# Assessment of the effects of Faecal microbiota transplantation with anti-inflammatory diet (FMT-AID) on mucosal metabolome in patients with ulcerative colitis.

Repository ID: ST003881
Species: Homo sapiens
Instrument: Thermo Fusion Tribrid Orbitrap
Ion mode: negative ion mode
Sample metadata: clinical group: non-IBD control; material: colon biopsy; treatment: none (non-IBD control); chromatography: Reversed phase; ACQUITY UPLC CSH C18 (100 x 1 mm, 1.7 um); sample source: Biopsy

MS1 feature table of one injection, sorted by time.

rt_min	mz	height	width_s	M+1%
9.70	331.2496	2.8e5	9	-
9.70	379.2499	1.4e5	9	20
9.70	399.2033	1.3e5	7	-
9.70	393.2293	1.2e5	7	-
9.70	506.3262	1.0e5	14	26
9.70	704.3388	6.8e4	10	35
9.70	422.3283	6.6e4	5	-
9.70	452.3159	4.3e4	12	-
9.70	626.3223	4.2e4	10	-
9.70	473.2526	3.7e4	9	-
9.70	273.2077	2.8e4	9	-
9.70	568.3423	2.3e4	10	-
9.70	586.2759	1.8e4	7	-
9.70	478.2953	1.7e4	21	-
9.70	483.2738	1.7e4	16	-
9.70	339.1647	1.3e4	14	-
9.73	362.2920	1.9e5	5	-
9.73	255.1217	1.5e5	7	-
9.73	224.0930	1.4e5	7	-
9.73	518.2878	1.3e5	12	22
9.73	585.3539	9.8e4	12	28
9.73	357.2654	9.0e4	9	25
9.73	508.3420	8.3e4	12	30
9.73	654.3099	6.3e4	12	41
9.73	702.4870	6.1e4	9	-
9.73	397.1876	6.1e4	9	-
9.73	640.2938	5.5e4	12	-
9.73	295.1919	4.4e4	10	-
9.73	259.1919	4.0e4	9	-
9.73	279.1605	2.8e4	37	-
9.73	550.2255	2.7e4	10	-
9.73	465.3195	2.7e4	12	-
9.73	295.1560	2.4e4	7	-
9.73	326.2346	2.3e4	7	-
9.73	142.0905	1.8e4	7	-
9.76	229.1812	7.2e4	9	-
9.76	321.0633	6.3e4	5	-
9.76	456.1620	4.3e4	9	-
9.76	235.1343	4.0e4	14	-
9.76	299.1491	3.1e4	21	-
9.76	247.1707	2.6e4	14	-
9.79	395.2214	1.9e5	16	26
9.79	253.2177	6.0e4	5	-
9.79	463.2086	2.7e4	12	-
9.81	213.1499	2.3e5	9	-
9.81	249.1501	1.6e5	7	-
9.81	215.1655	1.2e5	9	-
9.81	427.1594	1.0e5	14	25
9.81	480.2946	9.9e4	11	34
9.81	435.2680	7.6e4	10	-
9.81	446.2922	2.2e4	7	-
9.81	473.1647	2.2e4	9	-
9.81	225.1499	2.0e4	9	-
9.81	480.2742	1.8e4	11	-
9.84	170.8709	2.9e5	16	-
9.84	283.2437	2.2e5	16	21
9.84	164.8362	1.6e5	11	-
9.84	363.2107	7.1e4	14	28
9.84	453.1064	4.4e4	11	-
9.84	237.1499	3.9e4	7	-
9.84	480.3429	3.5e4	12	-
9.84	463.1364	3.2e4	9	-
9.84	158.8468	3.1e4	7	-
9.84	455.1046	2.7e4	7	-
9.84	191.1806	2.3e4	9	-
9.84	239.0677	1.6e4	9	-
9.87	269.0785	2.8e5	35	10
9.87	267.1244	2.2e5	7	-
9.87	126.8811	1.8e5	11	-
9.87	480.3316	1.7e5	14	12
9.87	522.1925	1.4e5	5	-
9.87	426.2180	1.4e5	5	-
9.87	152.0023	1.2e5	23	-
9.87	468.3344	9.2e4	5	-
9.87	135.0312	4.9e4	44	-
9.87	222.0775	4.7e4	7	-
9.87	388.3446	4.5e4	7	-
9.87	381.2659	4.2e4	19	-
9.87	175.8914	4.0e4	12	-
9.87	481.3322	3.9e4	14	-
9.87	141.8681	3.5e4	12	-
9.87	297.0838	2.5e4	14	-
9.87	122.8942	2.3e4	12	-
9.87	323.1874	2.1e4	28	-
9.90	429.1067	2.8e5	13	24
9.90	449.1646	2.3e5	13	22
9.90	128.0354	2.1e5	28	-
9.90	267.1145	1.9e5	7	-
9.90	313.0791	1.8e5	7	-
9.90	243.0627	1.4e5	18	-
9.90	538.2696	1.3e5	16	24
9.90	311.1865	7.8e4	9	-
9.90	289.0686	7.0e4	20	-
9.90	215.0330	6.9e4	30	-
9.90	631.4753	6.6e4	9	44
9.90	417.2144	6.6e4	13	-
9.90	279.0396	5.9e4	14	-
9.90	120.0774	4.9e4	16	-
9.90	481.2932	4.7e4	12	-
9.90	565.2885	3.9e4	14	-
9.90	269.1761	3.1e4	20	-
9.90	120.0788	3.1e4	12	-
9.90	138.9068	2.5e4	11	-
9.90	305.1753	2.2e4	12	-
9.90	543.3082	1.9e4	11	-
9.90	164.0718	1.8e4	12	-
9.90	245.1762	1.7e4	23	-
9.90	120.3281	1.6e4	9	-
9.93	532.2902	8.2e4	11	-
9.93	303.2186	8.0e4	13	-
9.93	94.1589	7.0e4	11	-
9.93	707.3998	6.6e4	9	-
9.93	432.1619	5.3e4	16	-
9.93	241.1450	4.7e4	18	-
9.93	391.2630	4.4e4	11	-
9.93	480.2787	3.9e4	9	-
9.93	365.2340	3.7e4	11	-
9.93	564.2724	3.7e4	14	-
9.93	281.1768	3.3e4	11	-
9.93	453.1611	3.1e4	11	-
9.93	151.0261	1.8e4	9	-
9.96	304.2308	2.4e5	7	-
9.96	188.0930	2.3e5	11	-
9.96	243.1970	1.7e5	9	-
9.96	690.3976	1.1e5	11	57
9.96	349.2393	1.0e5	12	26
9.96	259.2436	9.9e4	12	-
9.96	75.8082	7.5e4	12	-
9.96	616.2863	7.1e4	19	32
9.96	301.2405	6.5e4	5	-
9.96	387.1955	5.9e4	11	-
9.96	400.3445	5.3e4	9	-
9.96	448.1571	5.0e4	11	-
9.96	806.5344	4.7e4	9	-
9.96	490.1683	4.3e4	13	-
9.96	401.1646	4.2e4	11	-
9.96	706.3929	3.8e4	7	-
9.96	343.2136	3.6e4	18	-
9.96	75.9335	3.0e4	7	-
9.96	76.0586	2.6e4	7	-
9.96	634.2451	2.1e4	11	-
9.96	315.2179	1.8e4	14	-
9.99	303.2442	2.9e5	11	11
9.99	439.2090	2.5e5	12	23
9.99	144.1030	2.1e5	11	-
9.99	422.1334	1.6e5	14	18
9.99	334.0917	1.4e5	7	-
9.99	629.4571	1.1e5	9	47
9.99	678.4871	7.2e4	14	44
9.99	303.2491	7.0e4	11	-
9.99	697.3718	6.6e4	9	-
9.99	319.2287	5.9e4	16	-
9.99	303.2522	5.2e4	12	-
9.99	75.8089	5.0e4	12	-
9.99	717.4394	4.4e4	11	-
9.99	433.1918	4.2e4	13	-
9.99	303.2566	4.0e4	11	-
9.99	303.2124	4.0e4	9	-
9.99	399.2218	3.6e4	12	-
9.99	483.2975	3.5e4	13	-
9.99	361.1927	3.4e4	9	-
9.99	238.0726	3.3e4	9	-
9.99	96.9601	2.7e4	44	-
9.99	211.9182	2.3e4	14	-
9.99	209.0669	1.9e4	220	-
10.02	345.1691	1.5e5	7	-
10.02	327.2547	1.5e5	9	-
10.02	201.1498	1.1e5	11	-
10.02	339.1673	1.1e5	5	-
10.02	388.2116	7.7e4	12	-
10.02	287.2235	5.6e4	35	-
10.02	539.3419	4.2e4	11	-
10.02	525.3038	2.9e4	42	-
10.02	239.0777	2.3e4	154	-
10.02	145.0870	1.7e4	26	-
10.05	275.1661	1.8e5	5	-
10.05	303.2461	1.7e5	14	19
10.05	528.1789	1.1e5	9	-
10.05	172.9915	8.2e4	100	-
10.05	173.4678	7.5e4	27	-
10.05	666.3977	6.8e4	9	63
10.05	193.8576	6.0e4	16	-
10.05	361.2428	5.5e4	9	-
10.05	191.8605	5.3e4	14	-
10.05	327.1643	4.1e4	48	-
10.05	540.3687	3.9e4	7	-
10.05	210.0410	2.2e4	54	-
10.05	516.2749	1.7e4	11	-
10.05	450.2718	1.7e4	32	-
10.08	265.1485	2.8e5	70	13
10.08	485.0700	2.4e5	5	-
10.08	283.1917	2.1e5	9	15
10.08	337.1560	2.1e5	5	-
10.08	379.1227	1.9e5	5	-
10.08	317.1708	1.5e5	5	-
10.08	264.0881	1.4e5	7	-
10.08	129.9758	1.3e5	42	-
10.08	325.2026	1.2e5	7	-
10.08	255.1970	1.1e5	11	-
10.08	520.3786	1.1e5	25	31
10.08	364.1751	1.0e5	5	22
10.08	424.1571	9.2e4	13	-
10.08	313.1652	5.9e4	55	-
10.08	341.2339	4.5e4	16	-
10.08	110.9758	4.4e4	49	-
10.08	377.1646	3.8e4	7	-
10.08	178.0146	3.8e4	126	-
10.08	327.2186	3.6e4	25	-
10.08	183.0300	3.5e4	35	-
10.08	208.9217	3.3e4	44	-
10.08	511.2578	3.0e4	100	-
10.08	383.1770	2.3e4	9	-
10.08	341.1966	2.1e4	60	-
10.08	153.0193	2.0e4	44	-
10.08	313.1760	1.9e4	51	-
10.08	253.1812	1.9e4	20	-
10.11	347.2210	2.1e5	11	20
10.11	271.1922	1.7e5	9	-
10.11	146.9659	1.7e5	44	-
10.11	325.2390	1.5e5	11	17
10.11	415.2088	1.3e5	11	-
10.11	254.6233	1.3e5	44	35
10.11	180.9731	9.6e4	42	-
10.11	268.1711	9.3e4	7	-
10.11	642.3972	8.7e4	9	51
10.11	337.2391	8.5e4	14	-
10.11	307.1921	8.1e4	9	-
10.11	402.3599	7.9e4	9	-
10.11	303.1984	6.8e4	9	-
10.11	477.3212	5.9e4	16	-
10.11	295.1921	5.3e4	9	-
10.11	559.4744	5.2e4	7	-
10.11	409.1920	5.1e4	11	-
10.11	466.1676	4.7e4	11	-
10.11	658.3922	4.3e4	7	-
10.11	104.9539	4.2e4	44	-
10.11	322.1669	4.0e4	7	-
10.11	395.1541	2.9e4	7	-
10.11	544.3782	2.7e4	20	-
10.11	394.1827	2.6e4	12	-
10.11	238.9320	2.4e4	33	-
10.11	571.4987	2.1e4	28	-
10.11	353.2015	1.8e4	65	-
10.11	122.0247	1.6e4	42	-
10.14	248.9609	1.7e5	40	-
10.14	425.1646	1.3e5	14	-
10.14	427.1647	1.2e5	11	20
10.14	267.1971	1.2e5	9	-
10.14	257.2127	1.2e5	9	-
10.14	247.1708	9.6e4	7	-
10.14	441.2505	9.5e4	16	30
10.14	265.0835	7.8e4	5	-
10.14	389.2379	6.9e4	12	-
10.14	393.2142	6.3e4	12	-
10.14	347.1999	3.6e4	11	-
10.14	112.0517	3.2e4	55	-
10.14	377.2108	3.1e4	7	-
10.14	359.2232	3.1e4	23	-
10.14	431.2218	2.6e4	12	-
10.14	515.3064	2.5e4	46	-
10.14	497.2594	2.5e4	63	-
10.14	306.9198	2.4e4	31	-
10.14	512.2700	2.0e4	42	-
10.17	475.2690	2.3e5	5	-
10.17	221.1550	2.0e5	7	-
10.17	443.2581	1.1e5	7	-
10.17	408.1620	8.7e4	21	19
10.17	388.1564	6.5e4	11	-
10.17	345.1327	3.6e4	9	-
10.20	136.9098	2.1e5	14	-
10.20	243.0627	1.8e5	11	-
10.20	267.0740	1.5e5	14	-
10.20	179.0562	1.2e5	7	-
10.20	102.9488	1.1e5	7	-
10.20	221.9471	1.0e5	16	-
10.20	415.1356	9.1e4	11	-
10.20	135.0312	8.9e4	20	-
10.20	201.8895	8.2e4	11	-
10.20	405.1067	7.8e4	12	-
10.20	226.9663	6.8e4	14	-
10.20	326.9040	6.1e4	7	-
10.20	130.9835	4.2e4	9	-
10.20	145.9310	2.4e4	28	-
10.20	119.0349	1.3e4	16	-
10.23	349.2006	2.2e5	7	-
10.23	472.3655	2.2e5	7	25
10.23	283.2648	2.0e5	7	19
10.23	662.3670	1.2e5	11	34
10.23	584.3504	9.1e4	11	29
10.23	66.0421	6.9e4	11	-
10.23	315.1972	6.3e4	9	-
10.23	329.2704	4.4e4	9	-
10.23	239.0677	3.4e4	9	-
10.23	66.0427	3.1e4	7	-
10.23	680.3257	2.4e4	7	-
10.23	506.2675	1.8e4	7	-
10.26	476.3158	1.5e5	10	-
10.26	516.2955	1.4e5	14	29
10.26	462.3004	5.2e4	16	-
10.26	548.2338	3.0e4	12	-
10.26	528.2649	2.9e4	47	-
10.26	342.2478	2.7e4	30	-
10.26	537.3275	2.4e4	65	-
10.26	417.2292	2.3e4	12	-
10.26	584.2831	2.1e4	10	-
10.26	626.3689	2.1e4	7	-
10.26	511.3052	2.1e4	31	-
10.26	484.2851	2.0e4	9	-
10.26	253.0913	1.6e4	14	-
10.26	506.3618	1.5e4	12	-
10.29	309.2078	2.4e5	10	18
10.29	165.0409	2.3e5	7	-
10.29	305.2128	2.0e5	7	19
10.29	276.1974	1.1e5	7	-
10.29	455.2486	1.1e5	51	-
10.29	483.2437	4.8e4	54	-
10.29	535.3117	4.2e4	49	-
10.29	581.5281	3.1e4	39	-
10.29	211.1705	2.2e4	12	-
10.29	481.2647	2.1e4	40	-
10.29	334.9071	1.3e4	7	-
10.32	574.3141	2.9e5	9	26
10.32	192.9290	9.8e4	35	-
10.32	606.2522	7.5e4	10	31
10.32	599.3219	6.5e4	42	33
10.32	337.2005	4.3e4	11	-
10.32	642.3017	4.0e4	7	-
10.32	242.9439	4.0e4	33	-
10.32	522.2851	3.5e4	46	-
10.32	260.9167	3.3e4	33	-
10.32	384.9364	3.2e4	30	-
10.32	564.2853	3.1e4	7	-
10.32	297.2077	3.1e4	25	-
10.32	328.9044	3.0e4	30	-
10.32	497.3498	2.0e4	7	-
10.32	243.0336	1.4e4	23	-
10.35	536.3735	7.8e4	17	35
10.35	449.2686	7.0e4	65	-
10.35	367.1591	5.0e4	11	-
10.35	267.2335	4.9e4	10	-
10.35	129.9364	4.8e4	30	-
10.35	173.9262	4.8e4	30	-
10.35	194.9244	3.6e4	35	-
10.35	369.2291	2.7e4	26	-
10.35	365.1413	2.5e4	37	-
10.35	101.9414	2.0e4	26	-
10.35	396.8922	1.8e4	24	-
10.35	417.2868	1.8e4	7	-
10.35	191.9188	1.8e4	9	-
10.35	171.9469	1.8e4	18	-
10.35	310.9317	1.6e4	24	-
10.35	119.9075	1.5e4	11	-
10.35	262.9122	1.4e4	14	-
10.35	748.5239	1.3e4	19	-
10.37	326.1884	2.2e5	67	8
10.37	415.3189	1.2e5	7	-
10.37	339.2157	9.6e4	9	-
10.37	536.3008	4.9e4	12	-
10.37	495.2804	4.6e4	46	29
10.37	305.1897	4.4e4	9	-
10.37	571.2905	3.6e4	44	-
10.37	499.3117	3.5e4	44	-
10.37	116.9307	2.9e4	33	-
10.37	407.2035	2.6e4	7	-
10.37	145.0870	1.4e4	24	-
10.37	582.5313	1.3e4	21	-
10.37	409.2370	1.2e4	21	-
10.40	312.1726	2.7e5	51	-
10.40	431.2038	2.5e5	5	-
10.40	395.1540	1.6e5	5	-
10.40	353.1875	1.2e5	10	-
10.40	524.3006	1.0e5	40	-
10.40	275.1694	7.4e4	49	-
10.40	885.5524	7.0e4	10	47
10.40	341.2340	6.1e4	9	-
10.40	619.2904	4.1e4	46	-
10.40	493.2947	3.9e4	49	-
10.40	467.2483	3.5e4	49	-
10.40	833.5211	3.3e4	37	50
10.40	448.2483	2.9e4	17	-
10.40	789.5504	2.8e4	33	-
10.40	835.5373	2.6e4	30	-
10.40	102.9335	2.1e4	33	-
10.40	126.0309	1.4e4	14	-
10.40	283.1378	1.4e4	98	-
10.40	407.2577	1.2e4	17	-
10.40	242.1767	1.2e4	16	-
10.43	371.2448	2.9e5	9	19
10.43	467.2790	5.2e4	44	-
10.43	265.1577	4.6e4	70	-
10.43	667.4743	4.2e4	26	56
10.43	393.1727	4.0e4	42	-
10.43	381.2658	2.7e4	7	-
10.43	363.2546	2.5e4	9	-
10.43	857.5208	2.2e4	21	-
10.43	582.3792	2.2e4	9	-
10.43	207.1028	2.1e4	31	-
10.43	479.2487	1.9e4	37	-
10.43	775.5525	1.8e4	24	-
10.43	359.1487	1.8e4	9	-
